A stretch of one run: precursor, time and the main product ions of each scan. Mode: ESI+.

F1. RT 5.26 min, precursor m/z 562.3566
mass: 97.0615 133.1059 267.1120 295.1803 331.1055 352.2324 360.1968 431.2098 435.2678 439.2280 447.2719 470.2587 505.3086 544.3708
RelativeIntensity: 0.667 0.785 0.647 0.706 0.667 0.726 0.667 0.667 0.667 0.726 1.000 0.883 1.000 0.706

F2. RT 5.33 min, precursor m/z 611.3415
mass: 145.1418 173.0994 177.0890 226.1493 227.1292 381.2307 409.2217 423.2406 475.2869 495.2908 597.3293 601.2805 609.3256 611.3378
RelativeIntensity: 0.181 0.176 0.195 0.176 0.190 0.176 0.342 0.293 0.224 0.181 0.371 0.190 0.410 1.000

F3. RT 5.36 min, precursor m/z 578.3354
mass: 125.0958 149.0762 163.1130 211.1363 261.1221 265.1401 267.1560 334.0950 337.1063 338.1089 501.3126 559.3685 561.3353 576.3325
RelativeIntensity: 0.286 0.203 0.280 0.363 0.275 0.352 0.511 0.225 1.000 0.313 0.209 0.220 0.220 0.313

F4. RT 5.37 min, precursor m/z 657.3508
mass: 149.0630 227.1293 337.1058 338.1102 339.1119 340.1131 341.1172 397.2224 415.2274 469.2407 621.3258 639.3317 639.3804 655.2933
RelativeIntensity: 0.192 0.601 0.673 1.000 0.450 0.683 0.264 0.198 0.362 0.340 0.195 0.299 0.217 0.189

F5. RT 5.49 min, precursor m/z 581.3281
mass: 95.0868 139.1202 149.0588 159.1194 167.1051 194.1591 227.1291 337.0997 338.1174 363.2065 560.3195 579.3225 579.3559 581.3303
RelativeIntensity: 0.130 0.171 0.146 0.134 0.175 0.138 0.317 0.386 0.171 0.163 0.150 0.264 0.378 1.000

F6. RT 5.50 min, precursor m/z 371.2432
mass: 125.1012 131.0757 171.0994 186.1430 189.1125 206.0881 227.1274 228.0695 253.1346 255.0265 255.1474 355.2437 369.2686 371.2415
RelativeIntensity: 0.165 0.087 0.100 0.082 0.199 0.085 0.172 0.080 0.092 0.087 0.087 0.087 0.080 1.000

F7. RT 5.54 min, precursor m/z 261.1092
mass: 93.0811 99.0750 100.0825 161.1324 205.1629 207.1415 216.0869 225.1496 226.1517 227.1636 243.2120 261.1102
RelativeIntensity: 0.298 0.141 0.215 0.149 0.165 0.256 0.240 0.215 0.165 0.174 0.141 1.000

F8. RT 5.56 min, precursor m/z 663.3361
mass: 227.1302 231.1053 249.1078 305.1379 363.2233 437.2122 438.2164 453.3257 459.2515 475.2334 546.2937 661.3440 661.3931 663.3340
RelativeIntensity: 0.062 0.060 0.123 0.060 0.062 0.068 0.095 0.111 0.087 0.117 0.063 0.087 0.109 1.000

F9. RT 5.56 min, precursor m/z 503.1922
mass: 93.0696 105.0355 109.1051 149.0597 157.1008 177.1656 193.0837 213.1143 291.2334 337.1169 338.1915 423.2755 429.2688 460.6866
RelativeIntensity: 0.185 0.190 0.217 1.000 0.304 0.359 0.554 0.185 0.185 0.397 0.185 0.190 0.196 0.250

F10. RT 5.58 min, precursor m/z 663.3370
mass: 165.0902 184.0788 192.0474 197.0416 249.1141 318.1893 338.6865 365.1353 509.3546 659.3782 660.3246 661.3872 661.4009 663.3342
RelativeIntensity: 0.154 0.182 0.150 0.162 0.243 0.150 0.150 0.166 0.231 0.174 0.174 0.166 0.251 1.000

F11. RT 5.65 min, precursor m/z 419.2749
mass: 107.0845 109.1011 127.1142 151.1161 155.1080 194.1618 199.1551 263.1239 279.1375 382.3243 383.2867 403.2926 417.2323 419.2767
RelativeIntensity: 0.200 0.248 0.221 0.186 0.179 0.214 0.186 0.214 0.186 0.255 0.193 0.207 0.186 1.000

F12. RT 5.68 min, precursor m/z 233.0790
mass: 189.0430 194.0509 194.0898 214.0491 217.1427 233.0772
RelativeIntensity: 0.131 0.045 0.156 0.131 0.095 1.000

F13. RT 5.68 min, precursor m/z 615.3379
mass: 97.0657 173.1467 184.1060 189.1260 193.1277 201.1168 227.1267 291.1219 293.2119 301.1690 309.1886 313.2181 339.1158 615.3433
RelativeIntensity: 0.327 0.327 0.391 0.318 0.318 0.500 1.000 0.327 0.464 0.336 0.491 0.318 0.545 0.545

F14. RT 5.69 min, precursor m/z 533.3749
mass: 97.0903 157.0862 165.0572 169.1181 173.1153 179.1437 195.1761 249.1527 261.1125 262.1107 329.2756 407.2981 417.2858 531.3629
RelativeIntensity: 0.460 0.474 0.487 0.474 0.592 0.434 0.474 0.526 0.434 0.447 0.526 0.487 0.487 1.000

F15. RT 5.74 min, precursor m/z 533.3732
mass: 99.0453 123.0803 125.0612 133.1051 149.0956 165.0235 176.0963 261.1051 267.1573 277.1733 361.2145 517.3114 531.3672 533.3765
RelativeIntensity: 0.145 0.133 0.133 0.137 0.133 0.141 0.133 0.133 0.226 0.133 0.141 0.190 0.359 1.000

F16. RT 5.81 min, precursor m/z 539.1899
mass: 79.9859 96.0833 189.1112 203.1376 221.1580 227.1276 271.2160 275.1933 277.1401 303.1949 331.1910 505.3737 537.3301 539.1879
RelativeIntensity: 0.061 0.063 0.061 0.064 0.071 0.137 0.063 0.061 0.063 0.064 0.095 0.063 0.066 1.000

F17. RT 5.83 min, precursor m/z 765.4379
mass: 169.0853 193.1179 207.1012 223.1183 237.1756 312.1332 341.1518 351.2126 371.2609 384.2150 577.3391 579.3499 763.4053 765.4391
RelativeIntensity: 0.147 0.160 0.169 0.173 0.173 0.160 0.160 0.289 0.160 0.169 0.338 0.316 0.271 1.000

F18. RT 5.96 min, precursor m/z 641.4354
mass: 183.1289 213.1278 229.1690 275.1904 295.1927 435.3275 467.3189 605.4218 606.4058 623.4333 624.4343 638.3882 639.3795 641.4387
RelativeIntensity: 0.335 0.290 0.335 0.296 0.303 0.434 0.309 1.000 0.309 0.645 0.329 0.309 0.309 0.375

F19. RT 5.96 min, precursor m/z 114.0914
mass: 113.9633 114.0717 114.0908 114.1249
RelativeIntensity: 0.136 0.229 1.000 0.193

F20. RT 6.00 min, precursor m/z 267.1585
mass: 99.0809 139.1514 140.1138 149.1296 173.0990 177.1628 193.1609 203.0405 205.1933 207.1801 249.2202 251.1707 251.2530 267.1553
RelativeIntensity: 0.216 0.151 0.158 0.173 0.223 0.173 0.223 0.216 0.324 0.273 0.230 0.130 0.180 1.000

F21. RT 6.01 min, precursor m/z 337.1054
mass: 123.1156 163.0772 171.1187 172.0735 175.1540 177.1284 183.0881 260.1693 277.0877 312.1924 318.2206 319.2268 335.2074 337.1039
RelativeIntensity: 0.269 0.315 0.250 0.333 0.306 0.250 0.333 0.287 0.222 0.259 0.231 0.407 0.241 1.000

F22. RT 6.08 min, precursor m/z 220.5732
mass: 105.0332 114.0633 160.9949 161.0966 162.0999 163.0766 178.0869 178.9996 196.0003 197.0080 197.0305 209.0600 210.0684 215.0246
RelativeIntensity: 1.000 0.311 0.454 0.513 0.235 0.260 0.219 0.277 0.244 0.302 0.244 0.328 0.286 0.748

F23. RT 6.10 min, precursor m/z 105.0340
mass: 95.0608 105.0331
RelativeIntensity: 0.081 1.000

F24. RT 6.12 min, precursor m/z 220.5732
mass: 105.0322 106.0356 106.0540 107.0387 160.9939 161.0942 163.0463 163.0750 179.0018 179.9753 197.0070 200.9851 207.0553 215.0204
RelativeIntensity: 1.000 0.159 0.276 0.269 0.228 0.303 0.166 0.476 0.338 0.166 0.193 0.172 0.193 0.676

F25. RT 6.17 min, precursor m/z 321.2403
mass: 89.0544 95.0377 172.0763 213.1639 263.2335 282.2535 293.2899 303.1528 305.2194 311.0433 319.2094 321.2395
RelativeIntensity: 0.224 0.184 0.248 0.152 0.216 0.160 0.136 0.112 0.168 0.120 0.208 1.000

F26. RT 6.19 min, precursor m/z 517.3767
mass: 86.1097 89.0580 119.0877 133.0862 135.0880 227.1279 233.0741 245.1380 246.1401 252.1281 333.2179 481.3506 515.2971 517.3792
RelativeIntensity: 0.318 0.482 0.309 0.500 0.673 0.545 0.427 0.563 0.409 0.318 0.336 0.591 0.691 1.000

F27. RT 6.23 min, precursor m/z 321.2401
mass: 107.0721 115.1036 165.1287 166.0897 166.1308 180.1391 187.1120 231.0179 275.1988 281.2142 285.1855 305.2058 319.1884 321.2390
RelativeIntensity: 0.153 0.084 0.077 0.077 0.100 0.115 0.088 0.111 0.096 0.123 0.084 0.080 0.096 1.000

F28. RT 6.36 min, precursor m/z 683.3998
mass: 122.0463 133.0773 209.0808 215.1366 247.2037 275.1983 311.2221 449.2497 503.2981 551.2945 637.3439 638.3684 664.8498 681.4257
RelativeIntensity: 0.563 0.549 0.620 0.535 1.000 0.592 0.563 0.521 0.535 0.563 0.761 0.789 0.549 0.831

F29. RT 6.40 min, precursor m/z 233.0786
mass: 208.9781 217.1402 233.0797
RelativeIntensity: 0.054 0.288 1.000

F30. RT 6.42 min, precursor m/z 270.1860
mass: 95.0844 155.1081 172.1131 211.1395 212.1466 214.1539 215.1634 215.1926 217.1896 225.2220 226.2303 243.1971 253.2199 263.1013
RelativeIntensity: 0.765 0.824 0.677 0.794 0.824 0.765 0.588 0.618 0.853 0.529 0.765 0.736 1.000 0.736

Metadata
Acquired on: maXis
Study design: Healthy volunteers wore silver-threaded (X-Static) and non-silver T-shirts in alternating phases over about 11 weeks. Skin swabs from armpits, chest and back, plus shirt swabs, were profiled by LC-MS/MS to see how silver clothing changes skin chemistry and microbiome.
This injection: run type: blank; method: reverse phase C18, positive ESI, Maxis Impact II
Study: Lululemon clothes study
Tags: clothes, beauty
MassIVE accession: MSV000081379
